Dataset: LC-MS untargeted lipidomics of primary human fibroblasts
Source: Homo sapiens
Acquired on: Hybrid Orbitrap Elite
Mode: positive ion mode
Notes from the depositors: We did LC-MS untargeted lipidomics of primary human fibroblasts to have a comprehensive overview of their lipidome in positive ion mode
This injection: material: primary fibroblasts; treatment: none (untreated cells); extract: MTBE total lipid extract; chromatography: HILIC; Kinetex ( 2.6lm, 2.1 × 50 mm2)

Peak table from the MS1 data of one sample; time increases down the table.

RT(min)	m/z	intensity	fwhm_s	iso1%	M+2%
3.91	337.212	1.0e4	15	-	-
3.91	441.332	8.3e3	14	-	-
3.91	217.107	7.7e3	3	-	-
3.91	478.372	5.5e3	7	-	-
3.91	437.345	4.3e3	9	-	-
3.93	1024.727	1.2e4	3	59	-
3.93	387.058	9.8e3	8	-	-
3.93	373.219	9.6e3	5	-	-
3.93	354.312	8.7e3	6	-	-
3.93	408.245	8.5e3	7	-	-
3.93	303.884	8.5e3	15	-	-
3.93	380.337	7.1e3	26	-	-
3.93	667.479	6.6e3	7	-	-
3.93	565.362	6.4e3	7	-	-
3.93	350.327	5.1e3	6	-	-
3.93	224.186	4.5e3	8	-	-
3.94	450.358	7.3e3	11	-	-
3.94	369.125	5.4e3	8	-	-
3.94	364.342	5.1e3	11	-	-
3.94	212.149	4.5e3	9	-	-
3.94	286.238	3.1e3	6	-	-
3.96	217.107	7.6e3	4	-	-
3.96	498.379	4.5e3	7	-	-
3.96	248.237	4.3e3	12	-	-
3.97	722.527	7.1e3	15	-	-
3.97	297.262	6.3e3	10	-	-
3.97	301.060	4.8e3	8	-	-
3.97	667.643	4.0e3	7	136	-
3.97	249.206	3.8e3	5	-	-
3.97	200.201	3.4e3	7	-	-
3.98	290.916	9.5e3	7	-	-
3.98	338.233	8.2e3	33	-	-
3.98	609.388	5.0e3	7	-	-
3.98	427.316	5.0e3	9	-	-
3.98	528.389	4.4e3	7	-	-
3.98	413.362	3.9e3	6	-	-
4.00	280.264	1.8e4	49	-	-
4.00	543.393	1.6e4	2	-	-
4.00	709.515	6.7e3	16	-	-
4.00	427.378	5.4e3	7	-	-
